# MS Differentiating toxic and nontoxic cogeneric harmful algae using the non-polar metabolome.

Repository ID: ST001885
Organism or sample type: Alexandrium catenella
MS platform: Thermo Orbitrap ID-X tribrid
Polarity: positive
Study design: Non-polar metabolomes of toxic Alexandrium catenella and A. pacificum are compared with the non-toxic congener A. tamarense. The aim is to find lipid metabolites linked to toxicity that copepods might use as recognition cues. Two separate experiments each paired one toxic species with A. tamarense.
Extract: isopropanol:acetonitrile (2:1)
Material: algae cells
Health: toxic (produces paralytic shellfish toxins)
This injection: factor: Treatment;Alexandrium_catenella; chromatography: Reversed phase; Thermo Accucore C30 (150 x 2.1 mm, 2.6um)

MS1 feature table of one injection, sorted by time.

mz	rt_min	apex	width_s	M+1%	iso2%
1701.489	8.26	2.4e6	4	101	-
963.812	8.26	1.5e6	7	62	-
964.833	8.26	1.3e6	6	89	-
1782.476	8.26	1.0e6	9	104	78
1004.864	8.26	9.6e5	7	-	-
943.715	8.26	8.7e5	9	-	-
1010.892	8.26	6.6e5	4	-	-
577.519	8.26	3.0e6	4	34	-
914.868	8.26	1.1e6	5	-	-
930.808	8.26	1.0e6	6	-	-
1881.576	8.27	2.4e6	9	57	-
1879.569	8.27	2.3e6	9	-	-
905.759	8.27	1.1e6	4	-	-
623.503	8.27	1.0e6	6	-	-
649.519	8.27	9.1e5	4	-	-
173.448	8.28	2.1e6	12	-	-
1850.928	8.28	8.9e5	6	-	-
1005.868	8.29	8.9e5	7	-	-
937.800	8.29	8.8e5	7	-	-
936.802	8.29	8.5e5	9	-	-
809.743	8.29	8.1e5	5	-	-
903.733	8.30	1.4e6	8	-	-
927.802	8.30	1.3e6	7	-	-
551.503	8.30	1.2e6	5	-	-
1806.478	8.31	2.7e6	3	95	52
173.449	8.31	2.3e6	6	-	-
995.874	8.32	3.7e6	8	-	-
940.833	8.32	1.0e6	2	-	-
1051.852	8.32	1.0e6	3	45	-
1050.849	8.32	9.3e5	5	-	-
1116.916	8.32	9.1e5	4	74	-
1780.462	8.32	7.1e5	4	114	-
1833.497	8.33	2.7e6	7	60	-
1152.896	8.33	1.7e6	4	82	-
952.833	8.33	1.7e6	3	66	-
938.817	8.33	9.6e5	3	82	-
1757.465	8.33	7.4e5	4	-	-
995.729	8.33	4.7e5	3	-	-
971.789	8.33	4.1e5	4	-	-
1880.572	8.34	2.8e6	9	-	-
808.739	8.34	1.2e6	9	-	-
890.818	8.34	9.1e5	4	-	-
1216.948	8.34	7.2e5	3	-	-
852.713	8.34	5.8e5	4	-	-
1868.504	8.35	1.9e6	3	166	-
1859.513	8.35	1.2e6	9	-	-
1905.584	8.35	8.2e5	4	124	98
1884.525	8.35	6.0e5	3	119	101
1858.509	8.35	5.5e5	5	-	-
1941.582	8.36	6.1e5	3	86	92
1939.583	8.36	5.3e5	3	-	-
1069.899	8.36	4.9e5	2	-	-
1192.948	8.36	3.5e5	4	111	-
1002.849	8.37	2.2e6	4	73	-
1001.827	8.37	8.8e5	3	-	-
458.420	8.37	7.3e5	6	-	-
1931.600	8.37	5.1e5	3	163	-
1030.880	8.37	4.9e5	4	61	-
448.327	8.37	4.6e5	4	-	-
1896.516	8.37	4.1e5	3	152	-
464.373	8.37	3.9e5	4	-	-
492.405	8.38	2.1e6	6	35	-
796.739	8.38	7.8e5	5	-	-
279.159	8.38	6.6e5	9	-	-
1003.773	8.38	5.7e5	3	-	-
750.559	8.38	5.7e5	4	-	-
995.746	8.38	5.6e5	4	51	-
1242.963	8.38	4.8e5	5	-	-
835.759	8.38	5.3e5	7	-	-
886.786	8.38	5.3e5	4	75	-
413.266	8.38	5.3e5	5	-	-
894.755	8.39	1.7e6	3	-	-
868.739	8.39	1.2e6	3	58	-
968.771	8.39	9.2e5	3	66	-
972.802	8.39	5.1e5	3	55	-
903.742	8.40	1.6e6	2	51	-
877.726	8.40	1.5e6	3	-	-
1026.849	8.40	1.3e6	4	74	23
955.773	8.40	1.0e6	3	71	-
1034.911	8.40	9.1e5	3	76	23
1126.880	8.40	7.8e5	4	90	-
1831.565	8.40	7.2e5	3	112	105
1022.903	8.40	4.0e5	3	-	-
1145.872	8.40	3.6e5	2	64	-
942.849	8.41	2.9e6	3	-	-
860.770	8.41	2.6e6	4	52	13
969.868	8.41	1.4e6	3	39	-
982.880	8.41	1.2e6	3	79	36
957.868	8.41	1.1e6	3	-	-
1020.896	8.41	1.0e6	3	-	-
1780.541	8.41	8.8e5	6	-	-
1760.493	8.41	7.2e5	3	99	-
1805.552	8.41	7.2e5	3	98	60
1115.904	8.41	5.9e5	8	-	-
944.855	8.41	5.0e5	2	-	-
1071.915	8.41	3.9e5	2	-	-
1785.497	8.41	3.7e5	2	-	-
936.802	8.42	5.6e5	3	47	-
1782.555	8.42	5.3e5	2	-	-
1735.481	8.42	3.5e5	3	118	-
1755.537	8.43	2.7e6	3	132	82
1729.522	8.43	2.5e6	3	115	72
904.833	8.44	3.3e6	8	-	-
1703.507	8.44	2.2e6	3	108	-
889.797	8.44	1.6e6	6	-	-
1677.491	8.44	1.5e6	3	127	-
890.817	8.44	1.4e6	8	80	-
1661.457	8.45	1.3e6	7	-	-
862.786	8.45	8.2e5	3	-	-
854.759	8.46	1.7e6	6	73	-
1239.048	8.46	8.8e5	3	-	-
841.782	8.46	6.8e5	6	-	-
603.535	8.47	3.5e6	4	27	-
905.836	8.48	2.4e6	8	-	-
890.800	8.48	1.1e6	6	-	-
816.085	8.48	6.6e5	6	-	-
577.519	8.49	4.0e6	5	38	-
879.821	8.49	2.2e6	7	-	-
865.805	8.49	1.5e6	7	-	-
799.749	8.49	1.5e6	6	-	-
909.859	8.49	1.4e6	6	-	-
831.742	8.49	8.3e5	6	-	-
829.506	8.49	6.3e5	4	-	-
1024.833	8.49	2.8e6	4	54	-
1942.522	8.49	1.1e6	4	177	-
1784.052	8.49	7.7e5	6	-	-
173.448	8.50	2.1e6	6	-	-
1576.447	8.50	1.2e6	2	-	-
1949.517	8.50	9.0e5	3	-	-
864.784	8.50	8.9e5	6	-	-
878.817	8.51	3.4e6	7	-	-
908.807	8.51	2.0e6	5	77	-
801.695	8.51	1.4e6	5	-	-
1213.032	8.51	9.2e5	7	93	-
880.833	8.52	2.8e6	6	51	-
1140.917	8.52	2.5e6	6	73	-
1280.958	8.52	1.3e6	4	71	-
1606.416	8.52	9.9e5	4	86	58
882.791	8.53	1.2e6	4	88	-
1114.901	8.53	7.8e5	15	-	-
895.697	8.53	7.1e5	2	72	-
1731.536	8.54	2.8e6	3	112	76
1001.836	8.54	1.3e6	4	43	-
864.801	8.54	1.1e6	8	-	-
970.880	8.54	1.0e6	4	-	-
173.449	8.54	9.4e5	4	-	-
1729.522	8.54	8.6e5	4	-	-
1710.477	8.55	1.3e6	3	154	73
930.849	8.55	1.1e6	4	84	-
886.786	8.55	9.8e5	4	76	-
927.813	8.55	8.9e5	4	-	-
1093.920	8.55	8.5e5	2	-	-
1704.510	8.55	8.3e5	3	-	-
916.833	8.55	6.2e5	3	-	-
843.684	8.55	5.9e5	4	-	-
895.715	8.55	4.7e5	5	-	-
1735.481	8.55	4.5e5	2	167	-
1269.983	8.55	4.2e5	4	-	-
968.864	8.56	1.6e6	4	57	-
1076.864	8.56	1.0e6	3	99	-
982.880	8.56	8.2e5	5	96	-
1782.554	8.56	4.4e5	4	-	-
921.713	8.56	4.3e5	4	-	-
1755.537	8.57	7.7e5	6	111	-
1092.917	8.57	4.6e5	7	-	-
860.770	8.57	4.5e5	7	-	-
1227.026	8.57	3.8e5	4	-	-
1147.888	8.58	1.3e6	4	60	38
903.742	8.58	8.2e5	3	74	-
1213.011	8.58	5.1e5	7	76	54
728.659	8.59	1.0e6	3	32	-
493.408	8.59	8.8e5	13	-	-
896.770	8.59	5.3e5	8	-	-
1116.917	8.60	9.2e5	9	-	-
1181.922	8.60	4.9e5	4	82	37
1228.030	8.60	3.7e5	5	-	-
1959.632	8.60	3.6e5	4	98	95
1175.840	8.60	5.2e5	3	73	43
888.802	8.60	4.1e5	6	-	-
1224.989	8.61	3.9e6	4	81	37
1239.005	8.61	3.0e6	4	86	48
1198.974	8.61	2.6e6	4	83	39
1133.851	8.61	2.4e6	4	98	34
1212.989	8.61	2.0e6	4	91	44
1182.942	8.61	1.4e6	4	75	54
952.834	8.61	9.5e5	2	-	-
1985.647	8.62	6.2e5	6	133	101
1027.851	8.62	3.9e5	8	-	-
928.833	8.62	3.5e5	4	82	-
862.786	8.63	3.3e6	7	64	-
977.836	8.63	2.3e6	4	-	-
984.895	8.63	6.8e5	6	-	-
970.880	8.64	1.5e6	5	71	36
905.757	8.64	6.3e5	4	90	-
985.899	8.65	9.0e5	4	-	-
1066.901	8.65	5.7e5	11	-	-
910.823	8.66	3.5e6	4	79	23
978.849	8.66	2.8e6	6	72	-
1807.569	8.66	1.6e6	4	99	89
1755.538	8.66	1.2e6	4	136	106
